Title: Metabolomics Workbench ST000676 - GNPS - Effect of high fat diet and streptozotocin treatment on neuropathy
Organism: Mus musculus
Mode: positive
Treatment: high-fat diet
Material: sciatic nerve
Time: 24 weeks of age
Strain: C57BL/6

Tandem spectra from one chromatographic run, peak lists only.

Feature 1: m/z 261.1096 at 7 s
98.9742 38
99.9774 10
139.9996 10
140.9612 2
141.0020 8
141.0393 1
158.9950 8
159.0290 9
159.9980 7
160.0334 9
200.0579 3
200.9664 2
201.0231 5
201.0589 8
220.0528 3
220.0892 2
244.1541 3
261.1114 100

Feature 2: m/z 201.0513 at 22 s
80.9734 13
98.9831 100
119.0681 4
127.0132 59
183.0988 5
201.0494 65

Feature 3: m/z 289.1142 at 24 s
105.0016 8
109.9151 5
112.8948 26
114.8918 100
116.8902 34
138.9373 6
207.0024 4
207.0153 5
254.2134 3

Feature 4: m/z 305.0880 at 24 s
109.9191 5
112.8964 3
114.8946 3
120.9769 40
124.9223 5
136.9395 8
138.9369 18
140.9356 23
204.9663 3
206.9308 3
206.9846 8
207.0137 8
220.9339 12
222.9009 3
222.9367 9
222.9850 5
223.0048 3
305.0885 100

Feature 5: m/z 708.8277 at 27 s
136.9390 14
218.9425 13
234.9173 38
316.9198 39
332.8937 47
341.0075 12
385.0567 7
414.8975 34
423.0068 17
430.8728 5
483.0260 10
483.0448 6
512.8703 67
528.8513 10
610.8487 100
648.9850 12
649.1461 8
708.8291 87

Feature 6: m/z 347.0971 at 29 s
120.9659 100
287.0762 86
347.0975 59

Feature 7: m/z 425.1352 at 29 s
423.7863 9
424.8779 1
424.9930 1
425.1341 100

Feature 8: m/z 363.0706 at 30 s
114.8926 5
136.9397 100
303.0513 29
363.0709 16

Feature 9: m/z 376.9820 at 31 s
112.8955 100
150.9758 8
376.9836 66

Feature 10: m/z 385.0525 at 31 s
120.9649 2
136.9400 32
265.0851 2
287.0773 2
303.0490 37
303.1026 1
325.0332 20
325.1061 3
325.1479 1
343.1500 1
385.0539 100

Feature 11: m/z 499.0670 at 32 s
112.8957 15
425.1365 100
499.0682 26

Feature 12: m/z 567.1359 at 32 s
112.8966 2
114.8923 15
136.9761 8
160.9010 1
176.8733 2
180.9645 6
303.0490 32
319.0968 3
341.0060 48
425.1361 13
453.1701 4
455.1705 4
463.0906 37
469.1604 17
507.1170 4
567.1378 100

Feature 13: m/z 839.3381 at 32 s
425.1349 62
453.1662 100
839.3382 12

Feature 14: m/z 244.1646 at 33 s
82.9994 5
97.0281 14
101.0083 4
109.0979 4
114.0541 9
124.0229 3
129.0646 8
143.0578 3
157.0610 100
181.1535 3
191.1411 6
209.1567 17
226.1902 4
227.1364 42
227.1554 9
244.1627 51

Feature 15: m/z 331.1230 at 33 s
98.9847 5
104.9915 81
112.8944 6
176.9891 4
178.0842 3
206.0955 3
252.9973 3
271.0999 82
286.7613 3
286.7831 3
295.2211 3
296.2251 9
314.1493 5
314.2368 5
331.1221 100

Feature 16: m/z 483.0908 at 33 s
96.9218 3
363.0596 6
409.1647 20
423.0800 6
425.1361 100
483.0943 30

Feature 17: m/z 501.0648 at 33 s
114.8919 17
425.1362 100
427.1374 28
501.0691 47

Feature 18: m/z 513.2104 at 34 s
287.0752 18
437.1921 25
439.1917 4
453.1667 100
455.1671 40

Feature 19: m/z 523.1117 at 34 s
425.1333 100
455.1630 11
460.9738 5
523.1101 12

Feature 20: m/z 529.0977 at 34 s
114.8924 5
303.0500 4
453.1662 100
455.1666 33
529.0973 29

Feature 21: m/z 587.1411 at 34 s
96.9300 4
112.8974 23
309.1633 4
361.0083 100
361.1035 4
361.1464 4
437.2030 9
453.1697 88
455.1516 7
455.1730 4
456.1651 6
456.1799 10
483.0236 7
489.0086 6
527.0214 6
527.0950 49
569.0963 4
587.1413 21

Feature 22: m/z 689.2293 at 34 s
409.1614 4
411.1676 3
425.1371 100
437.1885 10
437.2041 8
453.1602 20
453.1815 4
629.1413 8

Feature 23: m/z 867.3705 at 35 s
451.7280 5
453.1655 100
454.0605 12
454.3956 15
454.7202 26
454.8820 14
455.0640 20
867.3686 14

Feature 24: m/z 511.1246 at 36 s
97.0765 5
437.1920 18
453.1656 100
511.1265 32

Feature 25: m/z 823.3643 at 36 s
409.1595 24
437.1920 100
453.1692 4
823.3599 42

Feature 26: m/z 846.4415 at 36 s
119.0854 14
135.0801 5
281.1376 13
295.1169 4
397.1998 4
415.2097 100
432.2361 57
846.4384 22

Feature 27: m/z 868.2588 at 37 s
453.1658 100
454.1701 98

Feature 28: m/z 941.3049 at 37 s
453.1646 100
527.0986 77
941.2984 64

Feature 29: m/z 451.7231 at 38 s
183.0338 12
434.1671 9
435.1697 100

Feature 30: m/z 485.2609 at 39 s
71.0616 40
283.1713 1
284.1787 1
425.1137 2
450.3431 2
468.3552 2
485.2641 100
